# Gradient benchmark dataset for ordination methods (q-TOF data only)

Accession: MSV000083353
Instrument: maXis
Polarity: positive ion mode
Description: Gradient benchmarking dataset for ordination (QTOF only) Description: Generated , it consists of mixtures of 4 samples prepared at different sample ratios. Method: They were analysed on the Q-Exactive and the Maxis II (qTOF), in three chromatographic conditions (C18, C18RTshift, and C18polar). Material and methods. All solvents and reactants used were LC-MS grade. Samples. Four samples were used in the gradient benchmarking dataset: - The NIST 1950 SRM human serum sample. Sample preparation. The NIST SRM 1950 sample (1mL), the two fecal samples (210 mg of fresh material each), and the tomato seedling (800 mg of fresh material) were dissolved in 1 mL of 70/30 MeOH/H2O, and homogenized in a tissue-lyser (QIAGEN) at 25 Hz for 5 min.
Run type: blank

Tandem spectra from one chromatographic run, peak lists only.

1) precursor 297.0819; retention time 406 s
[191.0013,4] [207.0357,6] [209.0107,5] [223.0283,5] [225.0435,46] [226.0416,11] [227.0231,12] [229.0018,6] [247.0128,4] [248.9870,16] [249.9939,5] [250.9824,3] [264.9887,6] [265.0207,33] [266.0244,5] [266.9304,3] [266.9611,6] [266.9988,82] [267.9994,12] [269.0002,12] [281.0503,40] [282.0558,12] [282.9691,4] [283.0299,100] [284.0302,28] [285.0247,21]

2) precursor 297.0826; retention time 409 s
[117.9566,9] [207.0293,17] [225.0421,40] [226.0420,5] [227.0237,7] [228.0167,6] [228.9980,7] [248.9894,37] [249.9909,14] [250.9827,7] [265.0199,27] [266.9977,89] [268.0023,16] [268.9966,17] [281.0507,25] [282.0508,11] [283.0305,100] [284.0331,22] [285.0299,21]

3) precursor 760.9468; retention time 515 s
[86.0965,7] [170.0054,6] [184.0732,100] [243.1809,6] [395.9641,6] [477.9925,8] [520.0018,13] [540.0098,28] [541.0153,9] [582.0142,5] [602.0217,20] [622.0373,6] [699.9184,14] [701.9049,7] [702.9170,6] [717.9125,7] [719.9177,43] [721.9210,45] [722.9306,5] [723.9134,9] [737.9218,21] [738.9225,6] [739.9235,44] [740.9272,8]

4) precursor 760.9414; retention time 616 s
[184.0741,100] [185.0749,9] [477.9927,4] [540.0067,13] [541.0299,4] [602.0275,9] [699.9092,4] [700.9151,3] [702.9072,4] [719.9184,27] [721.9163,20] [722.9168,3] [723.9206,4] [737.9202,20] [738.9250,4] [739.9243,16] [740.9300,7] [741.9307,10]

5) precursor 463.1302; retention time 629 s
[149.0455,5] [167.0573,10] [184.9471,4] [207.0326,19] [208.0329,4] [209.0099,5] [223.0645,52] [224.0631,12] [225.0445,100] [226.0448,17] [227.0431,13] [228.0414,4] [266.9969,6] [281.0502,23] [282.0504,5] [283.0331,8] [284.0409,6] [285.0101,12] [286.0145,4] [287.0075,4] [299.0644,94] [300.0637,21] [301.0629,7] [355.0676,9] [356.0743,4] [359.0297,3]

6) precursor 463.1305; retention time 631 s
[149.0440,5] [167.0567,7] [207.0343,18] [223.0634,45] [224.0645,11] [225.0430,100] [226.0431,20] [227.0367,9] [267.0005,7] [281.0517,23] [282.0505,5] [283.0367,10] [284.0325,4] [285.0114,13] [286.0115,3] [299.0617,90] [300.0615,21] [301.0603,11] [355.0710,7]

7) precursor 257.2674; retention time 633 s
[102.0926,33] [103.0945,20] [104.9451,17] [106.9867,17] [115.9663,17] [116.9827,18] [117.9614,21] [126.9622,20] [132.0034,16] [135.1064,16] [150.9581,30] [160.9818,18] [186.1803,16] [208.8769,17] [210.8884,22] [215.8930,19] [225.8879,60] [226.8866,16] [228.9009,28] [257.2654,100]

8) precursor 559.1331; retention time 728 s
[123.0415,4] [143.0690,3] [183.0474,3] [209.8777,4] [225.0479,7] [226.0415,5] [229.0321,3] [299.0547,4] [300.0539,5] [300.9381,6] [349.7357,3] [355.0633,4] [357.0714,4] [373.0804,4] [444.2409,3] [559.1318,100]

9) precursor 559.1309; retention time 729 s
[97.0662,1] [178.0162,1] [190.9954,1] [198.9924,1] [207.0336,1] [223.0629,2] [224.0643,2] [225.0494,4] [226.0439,1] [227.0405,4] [228.0387,1] [229.0220,1] [252.9424,1] [267.0062,1] [267.9991,1] [268.9971,1] [283.0481,1] [285.0110,2] [286.0075,1] [287.0092,4] [288.0107,1] [299.0629,2] [300.0652,3] [301.0617,3] [302.0622,3] [303.0595,2] [355.0707,1] [355.2097,1] [356.0640,2] [357.0699,4] [358.0658,2] [359.0600,1] [360.0515,1] [373.1057,1] [559.1320,100]

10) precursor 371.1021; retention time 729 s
[149.0444,10] [151.0236,6] [167.0581,8] [169.0378,5] [207.0343,4] [225.0428,6] [250.9665,4] [265.0150,5] [266.9994,47] [267.9956,8] [268.9784,32] [269.9791,6] [281.0546,12] [283.0306,18] [284.0328,7] [285.0105,100] [286.0134,20] [287.0116,14] [299.0642,41] [300.0610,13] [301.0626,5] [355.0727,4]

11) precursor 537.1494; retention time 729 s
[149.0440,7] [167.0534,10] [207.0321,9] [223.0643,61] [224.0659,10] [225.0444,69] [226.0438,13] [227.0394,8] [267.0004,22] [268.0021,7] [268.9896,7] [281.0510,16] [282.0502,7] [285.0101,100] [286.0118,22] [287.0057,12] [297.0824,3] [299.0607,72] [300.0659,25] [301.0600,12] [303.0164,9] [341.0168,4] [344.9815,3] [355.0708,82] [356.0712,30] [357.0648,15] [359.0301,9] [371.1024,10] [372.1019,4] [373.0865,7] [374.0790,5]

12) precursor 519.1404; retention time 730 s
[133.0349,3] [133.0662,4] [147.0661,8] [149.0463,30] [150.0501,5] [167.0569,30] [171.0390,3] [207.0350,5] [209.0223,3] [221.0847,4] [223.0591,5] [225.0431,17] [226.0492,7] [239.0980,11] [281.0499,24] [282.0509,7] [283.0323,8] [285.0090,8] [299.0624,100] [300.0602,35] [301.0206,4] [301.0615,13] [326.9668,4] [327.9666,4] [341.0189,4] [344.9753,23] [345.9763,6] [359.0356,7] [415.0407,5] [417.0304,5]

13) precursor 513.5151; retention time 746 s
[102.0929,7] [256.2635,100] [257.2656,19] [274.2720,9] [275.2756,3] [283.2632,100] [284.2673,19] [285.2702,3]

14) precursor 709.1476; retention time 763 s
[197.0802,7] [253.1574,5] [299.0656,7] [301.0649,4] [337.2086,7] [478.3322,4] [709.1491,100]

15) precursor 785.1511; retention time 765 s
[184.0730,100] [185.0768,10] [785.1446,18]

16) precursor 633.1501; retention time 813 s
[167.0578,1] [207.0325,1] [223.0655,3] [224.0617,2] [225.0470,3] [226.0458,1] [227.0413,2] [268.9949,1] [281.0490,1] [283.0464,1] [285.0101,3] [286.0073,1] [287.0072,2] [288.0091,1] [289.0056,1] [299.0613,2] [300.0622,2] [301.0587,4] [302.0574,1] [305.0162,1] [355.0689,3] [356.0692,4] [357.0698,6] [358.0679,3] [359.0330,1] [359.0611,1] [360.0227,1] [361.0245,1] [371.0988,1] [373.0974,1] [374.0992,1] [375.0941,1] [633.1497,100]

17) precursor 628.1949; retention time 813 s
[149.0447,6] [167.0558,6] [207.0323,6] [223.0638,66] [224.0644,13] [225.0443,40] [226.0430,6] [227.0383,3] [266.9985,10] [268.9835,3] [281.0515,10] [282.0508,4] [285.0099,52] [286.0104,11] [287.0075,6] [297.0800,5] [299.0611,63] [300.0616,14] [301.0607,8] [341.0145,7] [342.0199,4] [355.0700,100] [356.0712,35] [357.0677,19] [358.0670,4] [359.0281,33] [360.0279,10] [361.0258,6] [371.1028,15] [372.0999,7] [373.0842,7] [429.0856,7]

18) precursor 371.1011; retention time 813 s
[133.0145,5] [167.0539,11] [169.0351,7] [207.0156,4] [225.0443,8] [250.9667,11] [265.0154,6] [267.0015,51] [268.0003,24] [268.9796,43] [269.9785,11] [270.9867,4] [278.9661,4] [281.0518,23] [282.0552,4] [283.0291,22] [284.0361,4] [284.9667,3] [285.0096,100] [286.0091,30] [287.0027,12] [299.0612,62] [300.0641,12] [301.0608,4] [303.0204,15] [355.0666,5] [356.0652,3]

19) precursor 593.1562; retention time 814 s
[147.0671,6] [149.0459,18] [150.0445,4] [167.0559,18] [168.0567,7] [221.0828,13] [222.0878,4] [225.0442,9] [226.0462,5] [239.0962,58] [240.0949,8] [241.0968,9] [267.0008,26] [267.9985,9] [268.9819,8] [281.0486,10] [283.0366,4] [285.0093,100] [286.0111,21] [287.0070,14] [299.0630,52] [300.0616,16] [301.0594,13] [303.0211,3] [326.9684,4] [327.9607,3] [344.9757,13] [345.9787,4] [355.0699,70] [356.0707,21] [357.0713,13] [358.0714,6] [400.9852,8] [418.9961,19] [419.9911,7] [420.9909,5]

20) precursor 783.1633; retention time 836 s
[184.0737,100] [185.0763,5] [783.1649,31]

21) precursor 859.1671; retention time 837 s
[189.0874,3] [226.0445,3] [355.0707,3] [359.1592,3] [859.1627,100]

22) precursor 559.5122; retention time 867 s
[417.1289,5] [559.5170,100]

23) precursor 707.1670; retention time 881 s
[85.0668,5] [123.1186,4] [225.0486,4] [281.0601,4] [286.0143,3] [287.0092,6] [300.0593,6] [301.0646,8] [355.0709,4] [356.0697,4] [357.0731,3] [358.0681,5] [359.0298,5] [360.0298,7] [360.9692,3] [361.0306,6] [495.2632,10] [496.2646,6] [497.2670,4] [551.3349,9] [552.3301,6] [607.3827,8] [663.4380,5] [664.4553,6] [707.1674,100]

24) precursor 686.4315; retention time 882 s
[123.0336,4] [149.0457,6] [209.0743,5] [223.0621,13] [225.0464,7] [239.0996,5] [267.0040,5] [285.0085,7] [286.0034,4] [299.0653,9] [303.0992,4] [355.0690,28] [356.0639,14] [357.0677,6] [359.0310,17] [360.0267,11] [361.0208,4] [371.1030,11] [372.1036,6] [429.0948,8] [430.1022,4] [686.4380,100]

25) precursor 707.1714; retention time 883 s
[167.0552,2] [223.0642,5] [224.0650,2] [225.0475,3] [227.0382,1] [268.0021,1] [282.0596,1] [285.0112,3] [286.0093,2] [287.0084,2] [298.0880,1] [299.0613,4] [300.0604,3] [301.0609,4] [302.0667,1] [303.0587,1] [355.0684,7] [356.0700,4] [357.0679,8] [358.0707,2] [359.0350,2] [359.0691,1] [360.0273,2] [361.0251,3] [362.0265,1] [371.0986,2] [372.1042,1] [373.0971,2] [374.0970,1] [375.0901,1] [430.0890,1] [431.0892,2] [495.2640,1] [551.3421,1] [607.3864,1] [707.1683,100]

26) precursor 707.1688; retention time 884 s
[167.0558,1] [223.0650,3] [224.0653,2] [225.0450,2] [226.0408,1] [227.0419,1] [268.9979,1] [281.0483,1] [283.0458,1] [285.0096,2] [286.0071,1] [287.0095,2] [297.0814,1] [299.0637,3] [300.0624,2] [301.0599,3] [302.0601,1] [341.0181,1] [342.0194,1] [343.0145,1] [355.0706,5] [356.0700,4] [357.0690,7] [358.0698,3] [359.0273,2] [359.0664,1] [360.0290,2] [361.0270,4] [362.0258,1] [371.0991,1] [372.1024,1] [373.0996,1] [430.0887,1] [431.0869,2] [432.0887,1] [707.1683,100]

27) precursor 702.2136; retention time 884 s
[149.0453,7] [167.0553,10] [207.0316,4] [223.0639,44] [224.0644,8] [225.0438,23] [226.0439,5] [239.0955,4] [267.0001,7] [281.0505,12] [282.0544,4] [285.0104,41] [286.0093,7] [287.0080,6] [297.0839,7] [299.0621,52] [300.0630,13] [301.0602,7] [341.0182,11] [342.0190,4] [355.0701,100] [356.0708,32] [357.0686,16] [359.0287,49] [360.0287,18] [361.0251,9] [371.1003,17] [372.1037,6] [373.0884,5] [429.0877,18] [430.0892,8] [431.0834,5] [445.1170,4]

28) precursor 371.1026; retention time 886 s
[103.9020,7] [114.9608,6] [133.0148,8] [149.0471,6] [167.0599,12] [169.0391,7] [181.1015,6] [194.0050,6] [207.0336,28] [223.0629,18] [225.0423,100] [226.0493,29] [227.0365,12] [251.0256,6] [265.0227,7] [267.0004,29] [268.9773,22] [270.9803,11] [281.0504,6] [285.0112,28] [296.9457,6] [299.0650,19] [300.0588,9] [310.9720,6] [324.9836,10] [343.0022,7] [344.0020,5] [357.0671,7]

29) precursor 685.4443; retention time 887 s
[147.0642,2] [149.0511,2] [163.0764,2] [167.0563,4] [223.0651,16] [223.0959,2] [225.0459,9] [227.0414,3] [239.0965,2] [249.1075,2] [267.0027,2] [281.0514,5] [285.0105,9] [285.9891,2] [287.0162,2] [299.0651,13] [300.0581,2] [301.0582,3] [322.0864,2] [341.0154,4] [355.0710,18] [356.0680,4] [357.0803,3] [359.0304,18] [360.0240,6] [361.0184,3] [362.0312,2] [371.1028,4] [373.0933,2] [392.1708,2] [429.0868,2] [430.0902,3] [431.0896,2] [685.4371,100]

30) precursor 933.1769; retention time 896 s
[305.9801,7] [357.0744,5] [365.2643,6] [415.0430,5] [545.4756,5] [599.4995,11] [600.5027,8] [601.5046,6] [879.7725,7] [931.2142,5] [933.1827,100]

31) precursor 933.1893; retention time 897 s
[97.0972,4] [208.1792,5] [261.2286,7] [274.2843,4] [355.0641,4] [361.0254,5] [599.4951,12] [600.5048,4] [933.1770,100]

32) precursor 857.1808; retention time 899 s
[137.0535,5] [149.0453,4] [158.9626,5] [181.0768,4] [194.1119,3] [223.0649,8] [237.1095,4] [267.1564,4] [299.0633,6] [300.0788,4] [343.1384,4] [356.0690,5] [372.1143,7] [855.2181,4] [857.1857,100]

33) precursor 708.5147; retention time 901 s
[134.9833,6] [182.9578,6] [243.0305,7] [337.9346,6] [383.1329,5] [423.0071,6] [439.2072,16] [440.1981,10] [495.2038,12] [495.2643,76] [496.2742,26] [497.2728,7] [539.2589,6] [551.3265,100] [552.3303,25] [553.3373,9] [607.3011,6] [607.3851,56] [608.3914,20] [663.4512,46] [664.4551,12]

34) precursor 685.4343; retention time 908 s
[685.4351,100]

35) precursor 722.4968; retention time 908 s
[439.2024,6] [495.2641,30] [496.2693,11] [551.3286,26] [552.3341,16] [607.3909,15] [608.3926,11] [663.4549,8] [664.4744,4] [685.3361,5] [685.4344,100] [686.4313,4]

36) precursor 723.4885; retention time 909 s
[439.2035,3] [495.2650,16] [496.2683,5] [551.3279,15] [552.3271,5] [607.3907,12] [608.3965,4] [663.4542,6] [685.4338,100] [686.4375,20]

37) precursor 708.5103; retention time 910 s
[439.2024,21] [440.2136,5] [495.2668,87] [496.2685,33] [497.2736,6] [551.2656,4] [551.3282,100] [552.3337,32] [553.3370,8] [607.3938,82] [608.3961,26] [609.3926,4] [663.4532,36] [664.4544,23] [665.4551,4]

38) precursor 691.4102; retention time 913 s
[215.0265,5] [251.0502,6] [647.4084,8] [687.4418,21] [688.4422,100] [689.4492,25]

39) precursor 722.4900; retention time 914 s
[439.2015,15] [495.2644,53] [496.2690,18] [551.3279,48] [552.3314,19] [553.3348,3] [607.3888,34] [608.3950,12] [663.4528,16] [664.4513,7] [685.4342,100]

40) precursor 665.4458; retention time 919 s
[383.1403,11] [439.2027,40] [440.2065,12] [495.2655,100] [496.2691,35] [497.2713,6] [551.3282,54] [552.3309,21] [553.3358,5] [607.3907,23] [608.3939,10] [663.4521,7]
